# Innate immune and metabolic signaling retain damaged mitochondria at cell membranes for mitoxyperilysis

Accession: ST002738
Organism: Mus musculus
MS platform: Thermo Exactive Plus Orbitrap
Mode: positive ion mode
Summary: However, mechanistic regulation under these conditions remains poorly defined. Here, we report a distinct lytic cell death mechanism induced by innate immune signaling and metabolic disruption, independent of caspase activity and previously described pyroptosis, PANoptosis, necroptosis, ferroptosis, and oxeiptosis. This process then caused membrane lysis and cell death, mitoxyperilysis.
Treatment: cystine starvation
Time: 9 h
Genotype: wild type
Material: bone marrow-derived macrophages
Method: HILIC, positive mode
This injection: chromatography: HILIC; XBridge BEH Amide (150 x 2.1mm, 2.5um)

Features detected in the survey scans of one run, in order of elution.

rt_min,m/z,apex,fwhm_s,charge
17.35,181.083,3.2e5,43,-
17.35,551.079,2.8e5,14,-
17.35,304.101,2.5e5,9,-
17.39,708.038,3.1e6,11,1
17.39,107.070,1.7e6,68,-
17.39,357.061,1.1e6,11,-
17.39,488.134,1.1e6,9,-
17.39,816.529,7.7e5,11,2
17.39,322.186,6.8e5,14,-
17.39,374.090,6.5e5,9,-
17.39,775.527,6.4e5,11,-
17.39,734.526,6.1e5,20,2
17.39,422.105,5.1e5,11,-
17.39,168.099,5.1e5,11,-
17.39,592.119,3.8e5,9,-
17.39,344.168,3.6e5,9,-
17.39,521.068,3.4e5,11,-
17.39,146.117,3.4e5,11,-
17.39,199.094,2.9e5,29,-
17.39,439.064,2.5e5,9,-
17.39,513.054,2.2e5,23,-
17.42,216.022,2.6e6,11,-
17.42,790.040,2.4e6,11,-
17.42,872.043,1.7e6,11,-
17.42,313.035,1.1e6,9,-
17.42,104.107,1.0e6,11,-
17.42,857.529,7.7e5,13,1
17.42,898.531,7.3e5,11,-
17.42,559.044,6.8e5,7,-
17.42,327.051,5.8e5,9,-
17.42,603.070,5.5e5,11,-
17.42,693.524,4.5e5,11,-
17.42,737.974,3.7e5,59,-
17.42,652.524,3.6e5,9,-
17.42,507.052,3.3e5,11,-
17.42,90.055,3.3e5,9,-
17.42,899.032,3.1e5,11,-
17.42,84.123,2.6e5,14,-
17.42,402.245,2.5e5,11,-
17.46,891.524,1.9e6,13,1
17.46,809.521,1.9e6,13,-
17.46,768.519,1.5e6,13,-
17.46,343.046,6.2e5,11,-
17.46,645.515,5.7e5,13,-
17.46,728.020,5.4e5,11,-
17.46,589.054,4.1e5,11,-
17.46,425.049,2.8e5,9,-
17.46,120.065,2.5e5,13,-
17.50,202.006,2.0e6,13,-
17.50,850.521,1.5e6,13,1
17.50,727.518,1.2e6,13,-
17.50,299.019,1.1e6,9,-
17.50,686.516,9.9e5,13,-
17.50,892.026,8.6e5,11,-
17.50,851.023,7.2e5,16,-
17.50,810.023,6.9e5,16,-
17.50,545.028,5.7e5,9,-
17.50,769.021,5.3e5,11,-
17.50,263.073,3.8e5,9,-
17.50,687.018,3.0e5,11,-
17.54,89.060,1.8e6,11,-
17.54,207.035,1.1e6,9,-
17.54,312.040,5.9e5,9,-
17.54,148.034,4.6e5,9,-
17.54,535.047,4.4e5,9,-
17.57,338.181,3.3e5,11,-
17.57,414.169,2.4e5,27,-
17.61,620.044,3.2e6,11,1
17.61,538.043,2.7e6,11,-
17.61,330.072,2.7e6,11,-
17.61,642.026,2.3e6,11,-
17.61,319.048,2.3e6,7,-
17.61,237.045,1.7e6,7,-
17.61,702.046,1.7e6,7,-
17.61,724.029,1.3e6,9,1
17.61,701.520,1.3e6,11,-
17.61,369.006,1.2e6,23,-
17.61,783.522,1.0e6,9,-
17.61,215.064,9.7e5,7,-
17.61,806.031,9.6e5,9,-
17.61,245.063,9.5e5,25,-
17.61,784.049,9.4e5,9,-
17.61,742.522,9.2e5,11,-
17.61,660.519,8.3e5,9,-
17.61,483.054,7.6e5,7,-
17.61,401.051,7.6e5,11,-
17.61,729.062,6.3e5,7,-
17.61,139.098,6.0e5,9,-
17.61,709.996,5.3e5,18,-
17.61,586.992,4.2e5,16,-
17.61,185.182,4.0e5,32,-
17.61,822.983,3.2e5,18,-
17.61,762.516,3.1e5,14,-
17.61,374.962,2.3e5,18,-
17.61,448.978,2.3e5,29,-
17.65,542.018,3.2e6,9,1
17.65,460.015,2.2e6,11,-
17.65,378.011,2.2e6,9,-
17.65,624.020,2.0e6,9,-
17.65,706.022,1.9e6,9,-
17.65,788.025,1.3e6,11,-
17.65,870.028,1.0e6,9,-
17.65,221.018,7.6e5,7,-
17.65,647.059,6.9e5,9,-
17.65,360.074,6.7e5,14,-
17.65,288.202,6.7e5,32,-
17.65,774.519,6.3e5,9,-
17.65,627.993,6.1e5,20,-
17.65,576.976,6.1e5,18,-
17.65,619.517,5.7e5,11,-
17.65,442.077,5.6e5,9,-
17.65,494.974,5.2e5,20,-
17.65,668.995,5.1e5,23,2
17.65,256.090,5.0e5,16,-
17.65,733.518,4.5e5,9,-
17.65,688.085,3.8e5,11,-
17.65,795.009,3.6e5,20,-
17.65,833.000,3.1e5,20,-
17.65,658.324,2.7e5,9,-
17.65,105.996,2.3e5,18,-
17.65,554.971,2.2e5,16,-
17.69,278.072,7.0e5,14,-
17.69,872.995,4.9e5,38,1
17.69,606.084,4.3e5,9,-
17.69,104.964,4.1e5,16,-
17.69,185.049,3.8e5,13,-
17.69,332.166,3.7e5,14,-
17.69,105.021,3.6e5,13,-
17.69,524.081,2.1e5,11,-
17.72,221.018,3.2e6,9,-
17.72,384.076,2.1e6,11,-
17.72,548.083,1.1e6,11,-
17.72,466.079,1.0e6,9,-
17.72,86.096,8.3e5,9,-
17.72,280.977,6.0e5,9,-
17.72,362.979,5.9e5,11,-
17.72,421.131,4.0e5,9,-
17.72,630.084,2.3e5,9,-
17.76,619.196,2.9e6,7,-
17.76,772.107,1.5e6,11,-
17.76,105.104,1.2e6,11,-
17.76,448.142,9.9e5,11,-
17.76,472.991,8.0e5,23,-
17.76,284.971,5.8e5,29,-
17.76,281.088,5.4e5,9,-
17.76,889.565,5.0e5,7,-
17.76,725.560,4.4e5,11,-
17.76,347.024,4.2e5,27,-
17.76,791.997,3.4e5,27,-
17.76,530.981,3.1e5,31,-
17.76,202.969,2.3e5,20,-
17.76,227.125,2.2e5,34,-
17.80,601.055,2.6e6,16,1
17.80,519.052,2.2e6,16,1
17.80,437.049,1.9e6,16,1
17.80,423.140,1.8e6,9,-
17.80,445.122,1.8e6,11,-
17.80,683.056,1.2e6,13,1
17.80,765.059,1.1e6,11,-
17.80,390.988,1.1e6,23,-
17.80,609.128,1.0e6,13,-
17.80,467.104,9.3e5,9,-
17.80,527.125,8.6e5,11,-
17.80,631.109,8.1e5,9,-
17.80,713.111,7.8e5,11,-
17.80,795.114,7.7e5,18,-
17.80,210.017,7.0e5,27,-
17.80,658.978,5.9e5,23,-
17.80,847.061,5.6e5,11,-
17.80,414.999,5.4e5,11,-
17.80,497.003,5.3e5,11,-
17.80,750.997,4.7e5,23,-
17.80,213.022,4.7e5,13,-
17.80,151.048,4.6e5,9,-
17.80,740.981,4.5e5,20,-
17.80,804.038,4.2e5,11,-
17.80,188.035,4.1e5,18,-
17.80,554.994,4.1e5,16,-
17.80,669.518,3.8e5,11,-
17.80,147.076,3.6e5,11,-
17.80,682.988,3.4e5,16,-
17.80,310.184,2.9e5,18,-
17.80,292.019,2.9e5,22,-
17.80,886.041,2.5e5,16,-
17.84,410.938,2.7e6,22,-
17.84,556.468,2.2e6,25,-
17.84,638.470,2.0e6,34,-
17.84,169.058,1.6e6,13,-
17.84,720.473,1.6e6,31,-
17.84,473.964,1.5e6,13,-
17.84,273.043,1.3e6,16,-
17.84,802.476,1.3e6,41,-
17.84,392.033,1.2e6,18,-
17.84,549.108,9.5e5,11,-
17.84,496.019,7.7e5,16,-
17.84,374.022,7.5e5,20,-
17.84,393.017,5.5e5,16,-
17.84,104.964,4.6e5,92,-
17.84,716.884,4.4e5,13,-
17.84,295.025,3.9e5,11,-
17.84,620.031,3.9e5,18,-
17.84,130.050,3.6e5,9,-
17.84,371.035,2.7e5,16,-
17.84,708.989,2.7e5,20,-
17.84,841.979,2.6e5,18,-
17.84,846.993,2.3e5,9,-
17.87,801.974,2.9e6,34,1
17.87,842.974,2.4e6,31,1
17.87,199.990,2.0e6,11,-
17.87,281.993,1.6e6,9,-
17.87,515.467,1.3e6,29,2
17.87,178.009,1.2e6,11,-
17.87,98.512,1.1e6,9,-
17.87,656.947,9.3e5,25,-
17.87,445.999,8.6e5,9,-
17.87,552.880,7.3e5,11,-
17.87,528.002,6.8e5,11,-
17.87,388.873,6.7e5,16,-
17.87,196.951,6.4e5,18,-
17.87,610.004,5.8e5,11,-
17.87,626.936,5.3e5,9,-
17.87,470.876,5.0e5,18,-
17.87,634.882,5.0e5,13,-
17.87,370.051,4.4e5,22,-
17.87,667.937,4.4e5,25,-
17.87,789.951,4.2e5,20,-
17.87,306.870,4.1e5,16,-
17.87,326.873,4.0e5,16,-
17.87,585.935,3.8e5,9,-
17.87,761.432,3.3e5,9,-
17.87,884.436,3.1e5,18,-
17.87,820.868,3.0e5,11,-
17.87,738.949,2.8e5,13,-
17.87,720.432,2.3e5,18,-
17.91,597.470,2.0e6,34,-
17.91,679.471,1.8e6,31,-
17.91,883.977,1.6e6,29,-
17.91,761.474,1.3e6,34,-
17.91,843.476,1.0e6,29,-
17.91,274.990,1.0e6,11,-
17.91,221.050,9.5e5,9,-
17.91,719.930,9.0e5,13,-
17.91,801.933,7.4e5,13,-
17.91,296.972,6.0e5,11,-
17.91,460.978,5.6e5,9,-
17.91,284.888,4.9e5,13,-
17.91,723.950,3.7e5,14,-
17.91,542.981,3.4e5,11,-
17.91,679.429,3.3e5,11,-
17.91,537.963,2.3e5,14,-
17.95,168.099,1.4e6,9,-
17.95,146.117,1.2e6,9,-
17.95,578.477,9.2e5,16,-
17.95,674.032,9.1e5,9,-
17.95,783.524,8.4e5,20,-
17.95,742.482,8.4e5,18,-
17.95,884.479,8.3e5,29,-
17.95,687.512,7.3e5,7,-
17.95,728.514,7.0e5,9,-
17.95,701.480,6.8e5,16,-
17.95,619.478,6.8e5,16,-
17.95,652.051,6.1e5,9,-
17.95,124.937,6.1e5,18,-
17.95,537.476,5.9e5,11,-
17.95,291.954,5.7e5,14,-
17.95,783.483,5.4e5,18,-
17.95,378.974,4.8e5,11,-
17.95,810.517,4.7e5,7,-
17.95,359.040,4.5e5,7,-
17.95,824.484,4.1e5,14,-
17.95,373.956,4.0e5,14,-
17.95,805.952,3.6e5,11,-
17.95,743.026,3.4e5,16,-
17.95,62.982,2.5e5,29,-
17.95,283.069,2.4e5,20,-
17.95,204.922,2.1e5,16,-
17.99,724.033,3.2e6,16,1
17.99,806.036,2.2e6,16,1
17.99,232.016,2.1e6,16,-
17.99,888.038,1.6e6,16,1
17.99,106.050,8.0e5,14,-
17.99,824.526,7.4e5,20,2
17.99,660.479,7.1e5,14,-
17.99,883.935,4.9e5,22,-
17.99,701.522,4.6e5,16,-
17.99,865.485,4.0e5,14,-
17.99,701.982,2.8e5,11,-
17.99,641.947,2.2e5,9,-
18.02,260.196,1.8e6,16,-
18.02,304.160,1.2e6,18,-
18.02,328.953,7.5e5,13,-
18.02,865.527,6.7e5,18,2
18.02,491.966,6.5e5,11,-
18.02,707.949,6.1e5,16,-
18.02,625.947,6.0e5,18,-
18.02,632.171,5.8e5,18,-
18.02,573.969,5.2e5,9,-
18.02,584.946,5.1e5,20,-
18.02,871.951,3.5e5,23,-
18.02,159.996,3.4e5,14,-
18.02,748.949,2.6e5,18,-
18.02,244.870,2.3e5,22,-
18.06,670.041,3.1e6,9,1
18.06,342.029,3.0e6,9,-
18.06,588.038,2.6e6,9,-
18.06,506.036,1.9e6,9,-
18.06,752.042,1.2e6,9,-
18.06,386.163,1.2e6,13,-
18.06,468.166,7.6e5,18,-
18.06,834.047,6.4e5,9,-
18.06,550.170,6.0e5,16,-
18.06,216.063,5.1e5,9,-
18.06,91.622,4.7e5,52,-
18.06,872.495,4.7e5,25,-
18.06,714.174,4.7e5,16,-
18.06,885.522,3.8e5,20,-
18.06,759.977,3.3e5,16,-
18.06,830.952,2.6e5,29,-
18.10,282.178,1.3e6,16,-
18.10,505.037,9.4e5,18,-
18.10,585.484,5.5e5,18,-
18.10,182.115,3.2e5,9,-
18.10,185.049,2.6e5,20,-
18.10,838.531,2.5e5,14,-
18.14,341.030,2.2e6,18,-
18.14,587.039,1.4e6,20,-
18.14,259.027,1.1e6,16,-
18.14,681.098,5.5e5,9,-
18.14,669.042,5.1e5,16,-
18.14,761.975,4.5e5,47,-
18.14,833.047,3.0e5,18,-
18.14,84.123,2.7e5,54,-
18.17,423.033,1.0e6,20,-
18.17,155.043,5.2e5,18,-
18.17,751.043,4.7e5,16,-
18.17,721.516,3.5e5,11,-
18.17,877.010,3.3e5,7,-
18.17,527.329,3.0e5,11,-
18.17,836.008,2.5e5,47,2
18.21,248.061,1.2e6,9,-
18.21,576.073,6.0e5,7,-
18.21,330.064,5.6e5,7,-
18.21,220.067,4.0e5,14,-
18.21,226.080,3.9e5,9,-
18.21,264.168,3.3e5,9,-
18.21,626.485,3.0e5,23,-
18.21,306.159,3.0e5,9,-
18.21,90.639,2.8e5,54,-
18.21,529.023,2.7e5,32,-
18.21,571.293,2.5e5,16,-
18.29,708.975,2.9e6,11,-
18.29,790.978,2.1e6,11,2
18.29,627.475,1.6e6,11,-
18.29,872.980,1.5e6,11,-
18.29,709.477,1.1e6,9,-
18.29,750.478,9.9e5,11,-
18.29,873.482,6.7e5,9,-
18.29,301.038,6.1e5,14,-
18.29,626.931,5.0e5,7,-
18.29,472.007,4.6e5,9,-
18.29,375.205,4.3e5,16,-
18.29,677.991,4.1e5,11,-
18.29,346.040,3.6e5,16,-
18.29,747.179,3.1e5,9,-
18.29,501.173,3.0e5,11,-
18.29,397.187,2.5e5,9,-
18.32,738.940,2.8e6,11,1
18.32,820.942,2.8e6,9,1
18.32,749.976,2.5e6,11,-
18.32,142.938,2.4e6,9,-
18.32,544.971,2.2e6,11,-
18.32,831.980,2.0e6,11,-
18.32,633.006,1.6e6,11,-
18.32,611.024,1.2e6,14,-
18.32,668.477,1.2e6,11,2
18.32,586.474,1.1e6,11,2
18.32,736.991,1.1e6,9,-
18.32,654.988,9.6e5,11,-
18.32,708.078,8.9e5,9,-
18.32,166.916,8.2e5,9,-
18.32,832.481,6.6e5,11,-
18.32,545.473,6.4e5,9,-
18.32,818.993,5.9e5,11,-
18.32,589.043,5.7e5,9,-
18.32,279.055,5.6e5,14,-
18.32,665.178,5.5e5,14,-
18.32,368.022,4.1e5,20,-
18.32,257.074,4.0e5,9,-
18.32,718.992,3.6e5,11,-
18.32,629.049,3.1e5,9,-
18.32,711.051,2.3e5,14,-
18.32,554.010,2.3e5,11,-
18.32,730.060,2.2e5,9,-
18.36,408.028,2.0e6,14,1
18.36,123.055,1.6e6,9,-
18.36,386.046,1.5e6,14,-
18.36,430.010,1.4e6,14,-
18.36,533.996,8.7e5,14,-
18.36,615.997,8.4e5,14,-
18.36,688.506,6.3e5,16,-
